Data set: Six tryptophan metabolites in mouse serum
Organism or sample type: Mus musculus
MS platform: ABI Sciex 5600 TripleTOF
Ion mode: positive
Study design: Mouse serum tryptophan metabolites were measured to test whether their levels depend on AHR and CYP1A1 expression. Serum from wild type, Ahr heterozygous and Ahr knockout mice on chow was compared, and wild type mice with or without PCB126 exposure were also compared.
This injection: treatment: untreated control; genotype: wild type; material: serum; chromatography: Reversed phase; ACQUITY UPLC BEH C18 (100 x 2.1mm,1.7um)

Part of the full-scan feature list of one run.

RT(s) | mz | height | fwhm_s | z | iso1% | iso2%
535 | 343.1742 | 5.6e2 | 135 | - | - | -
535 | 447.2946 | 5.1e2 | 36 | - | - | -
535 | 117.9344 | 4.4e2 | 126 | - | - | -
535 | 68.9933 | 3.4e2 | 100 | - | - | -
535 | 255.0591 | 3.1e2 | 17 | - | - | -
535 | 371.2068 | 2.6e2 | 102 | - | - | -
535 | 159.9637 | 2.2e2 | 112 | - | - | -
535 | 316.1818 | 1.9e2 | 45 | - | - | -
535 | 237.1488 | 1.7e2 | 36 | - | - | -
535 | 512.3494 | 1.5e2 | 33 | - | - | -
535 | 369.1959 | 1.4e2 | 55 | - | - | -
535 | 110.9603 | 1.4e2 | 33 | - | - | -
535 | 137.9646 | 1.3e2 | 12 | - | - | -
535 | 227.1274 | 1.3e2 | 17 | - | - | -
537 | 355.0507 | 3.2e2 | 12 | - | - | -
537 | 237.1115 | 2.8e2 | 40 | - | - | -
539 | 155.1064 | 2.0e2 | 14 | - | - | -
542 | 295.1532 | 1.6e3 | 10 | - | - | -
542 | 459.2584 | 1.4e3 | 12 | - | - | -
542 | 537.3291 | 2.4e2 | 14 | - | - | -
542 | 821.3779 | 2.0e2 | 21 | - | - | -
544 | 527.2933 | 7.6e2 | 12 | - | - | -
544 | 209.1162 | 5.5e2 | 10 | - | - | -
544 | 445.2788 | 4.2e2 | 31 | - | - | -
544 | 546.2633 | 3.9e2 | 10 | - | - | -
544 | 417.1682 | 3.6e2 | 10 | - | - | -
544 | 489.3055 | 3.4e2 | 24 | - | - | -
544 | 293.1368 | 3.2e2 | 31 | - | - | -
544 | 393.2972 | 2.6e2 | 12 | - | - | -
544 | 184.0585 | 2.5e2 | 78 | - | - | -
544 | 125.9861 | 2.5e2 | 116 | - | - | -
544 | 432.2711 | 2.4e2 | 21 | - | - | -
544 | 542.3949 | 2.4e2 | 12 | - | - | -
544 | 305.1589 | 2.4e2 | 21 | - | - | -
544 | 251.1268 | 2.4e2 | 26 | - | - | -
544 | 360.2100 | 2.0e2 | 19 | - | - | -
544 | 387.1990 | 1.8e2 | 29 | - | - | -
544 | 503.2868 | 1.7e2 | 19 | - | - | -
544 | 233.1156 | 1.7e2 | 10 | - | - | -
544 | 69.9933 | 1.3e2 | 19 | - | - | -
547 | 355.1380 | 1.2e3 | 7 | - | - | -
547 | 483.2819 | 3.2e2 | 19 | - | - | -
547 | 291.1566 | 1.8e2 | 31 | - | - | -
547 | 101.0598 | 8.5e1 | 17 | - | - | -
549 | 554.2492 | 1.6e3 | 26 | - | - | -
549 | 569.2135 | 1.6e3 | 21 | - | - | -
549 | 560.2661 | 1.3e3 | 21 | 1 | 35 | -
549 | 533.3288 | 1.3e3 | 24 | - | - | -
549 | 570.2203 | 1.1e3 | 21 | - | - | -
549 | 267.0992 | 3.2e2 | 14 | - | - | -
551 | 221.1161 | 1.3e2 | 24 | - | - | -
551 | 258.8876 | 1.1e2 | 24 | - | - | -
554 | 133.9280 | 2.3e2 | 119 | - | - | -
554 | 116.0704 | 1.8e2 | 126 | - | - | -
554 | 936.4191 | 1.5e2 | 12 | - | - | -
554 | 261.1322 | 1.4e2 | 43 | - | - | -
556 | 222.1472 | 6.7e2 | 10 | - | - | -
556 | 417.2490 | 6.3e2 | 12 | - | - | -
556 | 985.3937 | 4.5e2 | 10 | - | - | -
556 | 985.5016 | 4.3e2 | 10 | - | - | -
556 | 985.5518 | 3.7e2 | 12 | - | - | -
556 | 468.3238 | 3.0e2 | 19 | - | - | -
556 | 454.3074 | 2.8e2 | 17 | - | - | -
556 | 236.9403 | 2.0e2 | 24 | - | - | -
556 | 211.1320 | 1.9e2 | 21 | - | - | -
556 | 90.5064 | 1.6e2 | 12 | - | - | -
556 | 397.1895 | 1.6e2 | 12 | - | - | -
558 | 875.1138 | 1.3e3 | 10 | - | - | -
558 | 874.8624 | 8.9e2 | 12 | 2 | 85 | -
558 | 778.2134 | 6.4e2 | 10 | - | - | -
558 | 874.7332 | 6.1e2 | 12 | 2 | 165 | -
558 | 700.1900 | 6.0e2 | 10 | - | - | -
558 | 777.6548 | 4.7e2 | 14 | - | - | -
558 | 999.8404 | 4.5e2 | 17 | - | - | -
558 | 211.0953 | 3.4e2 | 17 | - | - | -
558 | 276.6093 | 1.3e2 | 14 | - | - | -
558 | 321.1335 | 1.1e2 | 26 | - | - | -
561 | 975.6854 | 1.9e3 | 10 | - | - | -
561 | 853.7238 | 1.8e3 | 10 | - | - | -
561 | 759.5351 | 1.7e3 | 12 | - | - | -
561 | 976.2589 | 1.5e3 | 12 | - | - | -
561 | 683.4828 | 1.4e3 | 10 | - | - | -
561 | 759.6457 | 1.2e3 | 10 | - | - | -
561 | 777.8771 | 1.2e3 | 10 | - | - | -
561 | 683.2818 | 1.2e3 | 10 | - | - | -
561 | 874.9865 | 1.1e3 | 10 | - | - | -
561 | 777.7655 | 9.0e2 | 10 | 3 | 95 | -
561 | 918.5136 | 8.8e2 | 7 | - | - | -
561 | 683.5821 | 8.1e2 | 10 | - | - | -
561 | 683.6830 | 7.0e2 | 10 | - | - | -
561 | 875.4895 | 4.9e2 | 10 | - | - | -
561 | 975.3964 | 4.1e2 | 12 | - | - | -
561 | 306.1283 | 3.8e2 | 19 | - | - | -
561 | 778.3253 | 3.8e2 | 12 | - | - | -
561 | 999.9802 | 3.7e2 | 14 | - | - | -
561 | 621.5316 | 3.4e2 | 12 | - | - | -
561 | 298.1414 | 3.4e2 | 14 | - | - | -
561 | 307.1276 | 2.8e2 | 19 | - | - | -
563 | 976.1152 | 2.1e3 | 12 | - | - | -
563 | 854.4775 | 1.4e3 | 12 | - | - | -
563 | 758.9778 | 1.3e3 | 12 | - | - | -
563 | 975.5381 | 1.2e3 | 12 | - | - | -
563 | 683.3819 | 1.1e3 | 12 | - | - | -
563 | 976.4002 | 9.8e2 | 12 | - | - | -
563 | 854.6029 | 8.6e2 | 10 | - | - | -
563 | 853.5993 | 6.1e2 | 10 | - | - | -
563 | 683.7844 | 3.9e2 | 10 | - | - | -
563 | 277.1426 | 3.0e2 | 12 | - | - | -
563 | 621.6241 | 2.3e2 | 12 | - | - | -
563 | 233.1144 | 9.2e1 | 21 | - | - | -
566 | 281.1731 | 1.1e3 | 7 | - | - | -
566 | 281.1369 | 4.2e2 | 19 | - | - | -
566 | 223.1694 | 3.6e2 | 19 | - | - | -
566 | 312.2189 | 3.3e2 | 10 | - | - | -
566 | 143.9588 | 3.0e2 | 12 | - | - | -
566 | 415.2337 | 1.7e2 | 31 | - | - | -
566 | 81.9371 | 1.6e2 | 145 | - | - | -
566 | 249.1480 | 1.4e2 | 29 | - | - | -
566 | 239.0924 | 9.4e1 | 38 | - | - | -
568 | 475.2900 | 5.5e2 | 17 | - | - | -
568 | 241.1445 | 4.3e2 | 12 | - | - | -
568 | 409.2815 | 4.2e2 | 62 | - | - | -
568 | 351.2386 | 3.9e2 | 10 | - | - | -
568 | 395.2649 | 3.6e2 | 17 | - | - | -
568 | 484.3523 | 3.1e2 | 12 | - | - | -
568 | 327.1438 | 2.7e2 | 24 | - | - | -
568 | 470.3334 | 2.3e2 | 7 | - | - | -
568 | 309.1692 | 2.2e2 | 14 | - | - | -
568 | 368.2687 | 1.5e2 | 14 | - | - | -
577 | 283.1151 | 2.0e2 | 12 | - | - | -
577 | 249.1117 | 1.2e2 | 14 | - | - | -
577 | 77.9983 | 1.1e2 | 17 | - | - | -
580 | 531.3140 | 1.9e3 | 12 | - | - | -
580 | 552.2331 | 1.6e3 | 10 | - | - | -
580 | 478.2663 | 1.1e3 | 10 | - | - | -
580 | 609.2307 | 1.0e3 | 7 | - | - | -
580 | 608.2252 | 7.2e2 | 7 | - | - | -
580 | 611.2323 | 5.3e2 | 7 | - | - | -
580 | 567.1990 | 4.3e2 | 10 | - | - | -
580 | 525.3678 | 3.8e2 | 12 | - | - | -
580 | 483.3543 | 3.2e2 | 24 | - | - | -
580 | 301.1437 | 2.9e2 | 17 | - | - | -
580 | 460.2555 | 2.7e2 | 14 | - | - | -
580 | 253.1443 | 2.6e2 | 26 | - | - | -
580 | 293.1960 | 2.6e2 | 26 | - | - | -
580 | 396.2642 | 2.3e2 | 31 | - | - | -
580 | 383.2061 | 1.4e2 | 31 | - | - | -
580 | 221.1168 | 1.3e2 | 14 | - | - | -
580 | 299.1876 | 1.0e2 | 24 | - | - | -
582 | 238.1789 | 5.6e2 | 12 | - | - | -
582 | 329.1588 | 3.0e2 | 43 | - | - | -
582 | 499.2788 | 2.0e2 | 19 | - | - | -
582 | 307.0864 | 1.7e2 | 19 | - | - | -
582 | 91.0137 | 1.0e2 | 12 | - | - | -
582 | 171.1006 | 8.8e1 | 24 | - | - | -
585 | 314.2344 | 1.6e3 | 7 | - | - | -
587 | 263.1269 | 4.8e2 | 12 | - | - | -
587 | 261.1708 | 2.8e2 | 12 | - | - | -
587 | 207.1372 | 1.3e2 | 19 | - | - | -
587 | 183.0639 | 1.1e2 | 26 | - | - | -
589 | 327.1818 | 5.1e2 | 12 | - | - | -
589 | 467.3219 | 4.5e2 | 17 | - | - | -
589 | 239.1648 | 3.2e2 | 12 | - | - | -
589 | 551.3432 | 3.0e2 | 17 | - | - | -
589 | 297.1684 | 2.9e2 | 14 | - | - | -
589 | 409.2842 | 2.8e2 | 24 | - | - | -
589 | 512.3494 | 2.1e2 | 19 | - | - | -
589 | 289.1456 | 2.0e2 | 12 | - | - | -
589 | 195.9132 | 2.0e2 | 10 | - | - | -
589 | 186.2218 | 1.9e2 | 21 | - | - | -
589 | 323.1830 | 1.9e2 | 14 | - | - | -
589 | 503.3219 | 1.8e2 | 12 | - | - | -
589 | 291.1577 | 1.8e2 | 19 | - | - | -
589 | 373.1880 | 1.7e2 | 17 | - | - | -
589 | 267.1587 | 1.7e2 | 21 | - | - | -
589 | 583.4072 | 1.6e2 | 17 | - | - | -
589 | 80.0496 | 1.5e2 | 26 | - | - | -
589 | 136.1114 | 1.3e2 | 14 | - | - | -
589 | 84.9941 | 1.2e2 | 40 | - | - | -
589 | 78.9988 | 1.0e2 | 14 | - | - | -
589 | 69.0116 | 9.9e1 | 40 | - | - | -
589 | 258.8870 | 9.1e1 | 17 | - | - | -
592 | 283.1530 | 1.1e3 | 19 | - | - | -
592 | 373.2210 | 7.6e2 | 12 | - | - | -
592 | 243.1598 | 3.8e2 | 21 | - | - | -
592 | 269.1375 | 3.5e2 | 12 | - | - | -
592 | 931.6759 | 3.2e2 | 7 | - | - | -
592 | 309.1321 | 3.2e2 | 12 | - | - | -
592 | 382.2810 | 3.1e2 | 17 | - | - | -
592 | 459.2599 | 3.0e2 | 19 | - | - | -
592 | 351.2398 | 3.0e2 | 26 | - | - | -
592 | 195.1015 | 3.0e2 | 12 | - | - | -
592 | 55.9339 | 2.9e2 | 478 | - | - | -
592 | 190.9344 | 2.7e2 | 10 | - | - | -
592 | 505.3370 | 2.6e2 | 40 | - | - | -
592 | 115.9632 | 2.3e2 | 38 | - | - | -
592 | 281.1770 | 2.1e2 | 21 | - | - | -
592 | 229.1442 | 1.9e2 | 17 | - | - | -
592 | 85.9409 | 1.8e2 | 50 | - | - | -
592 | 163.0769 | 1.7e2 | 14 | - | - | -
592 | 194.1181 | 1.5e2 | 29 | - | - | -
592 | 209.9342 | 1.5e2 | 19 | - | - | -
592 | 53.8441 | 1.4e2 | 26 | - | - | -
592 | 184.9868 | 1.4e2 | 36 | - | - | -
592 | 137.9654 | 1.3e2 | 17 | - | - | -
592 | 169.1229 | 1.2e2 | 24 | - | - | -
592 | 145.9549 | 1.2e2 | 26 | - | - | -
592 | 327.1450 | 1.2e2 | 12 | - | - | -
594 | 314.0910 | 1.4e3 | 7 | - | - | -
594 | 217.1441 | 8.4e2 | 7 | - | - | -
594 | 261.1086 | 8.3e2 | 10 | - | - | -
594 | 181.1222 | 7.5e2 | 12 | - | - | -
594 | 171.1383 | 5.0e2 | 10 | - | - | -
594 | 255.0606 | 1.5e2 | 31 | - | - | -
596 | 241.1436 | 2.6e2 | 19 | - | - | -
596 | 538.2779 | 2.5e2 | 14 | - | - | -
596 | 191.1059 | 1.6e2 | 24 | - | - | -
596 | 313.9072 | 1.4e2 | 26 | - | - | -
599 | 311.1471 | 3.0e2 | 17 | - | - | -
601 | 389.2526 | 1.2e3 | 14 | 1 | 28 | -
601 | 367.2714 | 4.9e2 | 33 | - | - | -
601 | 122.0963 | 4.2e2 | 57 | - | - | -
604 | 299.1454 | 7.0e2 | 12 | - | - | -
604 | 251.1268 | 4.1e2 | 19 | - | - | -
604 | 357.3004 | 4.0e2 | 19 | - | - | -
604 | 413.2672 | 4.0e2 | 29 | - | - | -
604 | 279.1614 | 3.9e2 | 14 | - | - | -
604 | 393.2981 | 3.6e2 | 21 | - | - | -
604 | 223.1332 | 2.9e2 | 38 | - | - | -
604 | 173.0792 | 2.9e2 | 12 | - | - | -
604 | 193.1212 | 2.7e2 | 14 | - | - | -
604 | 293.1382 | 2.7e2 | 14 | - | - | -
604 | 384.2957 | 2.2e2 | 21 | - | - | -
604 | 520.3413 | 1.8e2 | 31 | - | - | -
604 | 487.2920 | 1.6e2 | 36 | - | - | -
606 | 932.5740 | 1.9e3 | 10 | - | - | -
606 | 775.3987 | 1.8e3 | 7 | - | - | -
606 | 932.1732 | 1.1e3 | 10 | 2 | 152 | -
606 | 191.1280 | 1.0e3 | 10 | - | - | -
606 | 971.9274 | 8.5e2 | 10 | 3 | 162 | -
606 | 847.6183 | 7.2e2 | 10 | - | - | -
606 | 934.5729 | 6.5e2 | 10 | - | - | -
606 | 73.0283 | 3.9e2 | 7 | - | - | -
606 | 265.1430 | 1.8e2 | 31 | - | - | -
608 | 846.2517 | 1.9e3 | 10 | 1 | 18 | 26
608 | 775.4819 | 1.9e3 | 10 | - | - | -
608 | 932.4748 | 1.8e3 | 10 | - | - | -
608 | 775.3142 | 1.6e3 | 10 | 3 | 79 | -
608 | 932.2736 | 1.5e3 | 12 | - | - | -
608 | 845.4340 | 1.3e3 | 10 | - | - | -
608 | 775.2331 | 1.3e3 | 10 | 3 | 148 | -
608 | 847.7035 | 1.2e3 | 10 | - | - | -
608 | 932.0772 | 8.9e2 | 10 | - | - | -
608 | 932.8733 | 8.9e2 | 10 | - | - | -
608 | 935.6687 | 8.5e2 | 12 | - | - | -
608 | 929.7783 | 7.6e2 | 10 | - | - | -
608 | 847.5237 | 6.3e2 | 12 | - | - | -
608 | 935.7659 | 6.0e2 | 10 | - | - | -
608 | 931.8809 | 5.9e2 | 7 | - | - | -
608 | 934.2719 | 5.2e2 | 14 | - | - | -
608 | 313.1636 | 3.3e2 | 21 | - | - | -
608 | 345.1888 | 1.6e2 | 14 | - | - | -
611 | 241.8848 | 1.8e2 | 33 | - | - | -
611 | 415.2347 | 1.7e2 | 31 | - | - | -
611 | 307.1527 | 1.4e2 | 21 | - | - | -
613 | 425.1698 | 6.1e2 | 24 | - | - | -
615 | 369.3530 | 2.1e3 | 38 | - | - | -
615 | 401.2171 | 3.7e2 | 52 | - | - | -
615 | 126.9651 | 3.3e2 | 147 | - | - | -
615 | 453.3080 | 2.9e2 | 24 | - | - | -
618 | 309.2291 | 3.9e2 | 17 | - | - | -
618 | 489.3044 | 3.6e2 | 12 | - | - | -
618 | 102.0912 | 2.2e2 | 10 | - | - | -
618 | 159.9638 | 1.5e2 | 10 | - | - | -
623 | 988.4865 | 1.9e3 | 7 | - | - | -
623 | 875.5341 | 1.9e3 | 7 | 2 | 72 | -
623 | 967.1614 | 1.7e3 | 7 | - | - | -
623 | 875.9353 | 1.6e3 | 7 | - | - | -
623 | 873.1370 | 1.6e3 | 12 | - | - | -
623 | 874.0361 | 1.6e3 | 19 | - | - | -
623 | 988.8209 | 1.2e3 | 12 | - | - | -
623 | 980.3637 | 1.2e3 | 10 | 1 | 68 | 85
623 | 971.8143 | 1.2e3 | 17 | 3 | 247 | -
623 | 978.5865 | 1.2e3 | 24 | 3 | 93 | -
623 | 875.3327 | 1.1e3 | 14 | 1 | 48 | 72
623 | 988.9353 | 1.0e3 | 12 | - | - | -
623 | 877.4296 | 9.9e2 | 17 | 2 | 139 | -
623 | 879.0290 | 9.3e2 | 14 | 2 | 68 | -
623 | 877.5305 | 8.7e2 | 14 | 2 | 131 | -
623 | 878.6281 | 8.2e2 | 12 | 2 | 76 | -
623 | 984.9116 | 7.9e2 | 14 | 3 | 91 | -
623 | 984.3591 | 7.3e2 | 17 | 1 | 99 | -
623 | 992.1347 | 5.7e2 | 14 | - | - | -
623 | 989.3613 | 5.5e2 | 17 | - | - | -
623 | 985.9133 | 5.4e2 | 17 | - | - | -
623 | 991.1429 | 3.2e2 | 14 | - | - | -
625 | 966.9317 | 1.4e3 | 14 | 3 | 115 | -
625 | 973.8129 | 1.2e3 | 19 | - | - | -
625 | 935.6932 | 1.2e3 | 10 | - | - | -
625 | 877.7307 | 1.1e3 | 12 | 2 | 54 | -
625 | 876.1335 | 9.9e2 | 17 | - | - | -
625 | 960.6984 | 9.5e2 | 14 | - | - | -
625 | 983.8035 | 8.9e2 | 14 | 1 | 71 | -
625 | 966.8140 | 8.5e2 | 17 | - | - | -
625 | 980.6949 | 8.5e2 | 17 | 3 | 94 | -
625 | 983.3580 | 8.0e2 | 12 | 3 | 110 | -
625 | 967.0479 | 8.0e2 | 12 | 3 | 214 | -
625 | 794.3957 | 7.9e2 | 14 | - | - | -
625 | 960.4779 | 7.7e2 | 12 | - | - | -
625 | 958.8074 | 7.3e2 | 19 | - | - | -
625 | 969.7068 | 7.3e2 | 17 | - | - | -
625 | 879.4289 | 6.5e2 | 17 | 2 | 91 | -
625 | 980.2471 | 6.5e2 | 21 | 3 | 155 | -
625 | 960.8114 | 6.5e2 | 14 | - | - | -
625 | 812.4169 | 6.3e2 | 14 | - | - | -
625 | 875.1388 | 6.3e2 | 21 | - | - | -
625 | 876.2308 | 6.2e2 | 17 | - | - | -
625 | 794.4865 | 5.6e2 | 14 | - | - | -
625 | 882.5293 | 5.5e2 | 12 | - | - | -
625 | 881.2279 | 5.2e2 | 14 | 1 | 64 | -
625 | 994.9169 | 5.0e2 | 14 | - | - | -
625 | 987.3499 | 4.5e2 | 17 | - | - | -
625 | 876.4346 | 4.3e2 | 14 | - | - | -
625 | 966.3622 | 4.1e2 | 12 | - | - | -
625 | 880.8244 | 3.9e2 | 14 | - | - | -
625 | 879.7260 | 3.8e2 | 14 | - | - | -
625 | 993.4711 | 3.6e2 | 14 | - | - | -
627 | 979.1465 | 4.6e2 | 24 | 3 | 215 | -
627 | 990.5997 | 2.8e2 | 17 | - | - | -
627 | 426.2341 | 2.8e2 | 17 | - | - | -
630 | 236.1629 | 7.2e2 | 21 | - | - | -
630 | 987.4771 | 6.0e2 | 21 | - | - | -
632 | 874.1345 | 1.3e3 | 17 | - | - | -
632 | 874.2328 | 9.2e2 | 17 | - | - | -
632 | 877.0252 | 7.0e2 | 17 | - | - | -
632 | 877.1287 | 6.6e2 | 17 | - | - | -
632 | 966.4800 | 6.3e2 | 14 | - | - | -
632 | 683.3753 | 3.2e2 | 21 | - | - | -
634 | 974.2486 | 2.1e3 | 10 | - | - | -
634 | 974.3644 | 1.9e3 | 19 | - | - | -
634 | 971.4827 | 1.8e3 | 17 | - | - | -
634 | 968.0398 | 1.8e3 | 14 | - | - | -
634 | 973.4776 | 1.7e3 | 24 | - | - | -
634 | 971.5920 | 1.4e3 | 12 | - | - | -
634 | 974.1367 | 1.0e3 | 12 | 3 | 201 | -
634 | 966.5896 | 7.8e2 | 17 | - | - | -
634 | 877.2277 | 7.2e2 | 19 | - | - | -
634 | 966.6996 | 6.1e2 | 12 | - | - | -
634 | 258.1459 | 5.9e2 | 19 | - | - | -
642 | 829.4045 | 8.1e2 | 10 | - | - | -
644 | 551.2023 | 1.4e3 | 10 | - | - | -
644 | 279.1112 | 1.2e3 | 10 | - | - | -
644 | 383.2055 | 9.0e2 | 12 | - | - | -
644 | 263.1359 | 6.3e2 | 10 | - | - | -
644 | 574.2178 | 6.0e2 | 10 | - | - | -
644 | 325.1640 | 5.9e2 | 21 | - | - | -
644 | 518.2281 | 5.8e2 | 10 | - | - | -
644 | 502.2506 | 3.9e2 | 10 | - | - | -
644 | 211.1338 | 2.7e2 | 17 | - | - | -
646 | 162.0761 | 5.0e2 | 147 | - | - | -
646 | 431.2638 | 4.6e2 | 17 | - | - | -
646 | 417.2471 | 3.7e2 | 29 | - | - | -
646 | 425.3106 | 3.6e2 | 17 | - | - | -
646 | 475.2894 | 3.3e2 | 64 | - | - | -
646 | 117.9345 | 3.0e2 | 40 | - | - | -
646 | 186.9566 | 3.0e2 | 78 | - | - | -
646 | 115.9630 | 2.0e2 | 38 | - | - | -
649 | 299.1486 | 3.3e2 | 17 | - | - | -
649 | 279.1591 | 3.2e2 | 64 | - | - | -
651 | 984.9266 | 1.8e3 | 7 | - | - | -
651 | 987.9213 | 1.8e3 | 7 | - | - | -
651 | 988.1416 | 1.7e3 | 7 | - | - | -
651 | 986.7050 | 1.6e3 | 14 | - | - | -
651 | 986.2607 | 1.5e3 | 7 | - | - | -
651 | 985.0398 | 1.4e3 | 7 | - | - | -
651 | 988.5845 | 1.3e3 | 7 | - | - | -
651 | 986.5919 | 1.2e3 | 7 | - | - | -
651 | 883.8370 | 1.2e3 | 14 | - | - | -
651 | 990.5830 | 1.0e3 | 7 | - | - | -
651 | 983.9240 | 8.7e2 | 10 | 3 | 270 | -
651 | 990.0307 | 8.6e2 | 10 | - | - | -
651 | 970.4888 | 8.4e2 | 10 | - | - | -
651 | 319.1606 | 6.9e2 | 31 | - | - | -
651 | 983.8171 | 5.9e2 | 10 | 3 | 244 | -
651 | 237.1499 | 4.1e2 | 38 | - | - | -
651 | 395.2654 | 2.9e2 | 38 | - | - | -
653 | 277.1427 | 7.3e2 | 12 | - | - | -
653 | 874.4137 | 5.1e2 | 14 | - | - | -
656 | 583.2592 | 1.0e3 | 10 | - | - | -
656 | 261.1108 | 4.5e2 | 24 | - | - | -
656 | 124.0866 | 2.3e2 | 40 | - | - | -
658 | 213.1489 | 1.9e3 | 10 | - | - | -
658 | 253.1429 | 1.1e3 | 17 | - | - | -
658 | 401.2166 | 7.0e2 | 19 | - | - | -
658 | 55.9340 | 2.1e2 | 24 | - | - | -
658 | 84.9945 | 1.5e2 | 24 | - | - | -
658 | 125.9857 | 1.5e2 | 24 | - | - | -
661 | 130.9663 | 1.1e3 | 45 | - | - | -
661 | 112.9557 | 1.0e3 | 97 | - | - | -
661 | 313.1622 | 4.8e2 | 14 | - | - | -
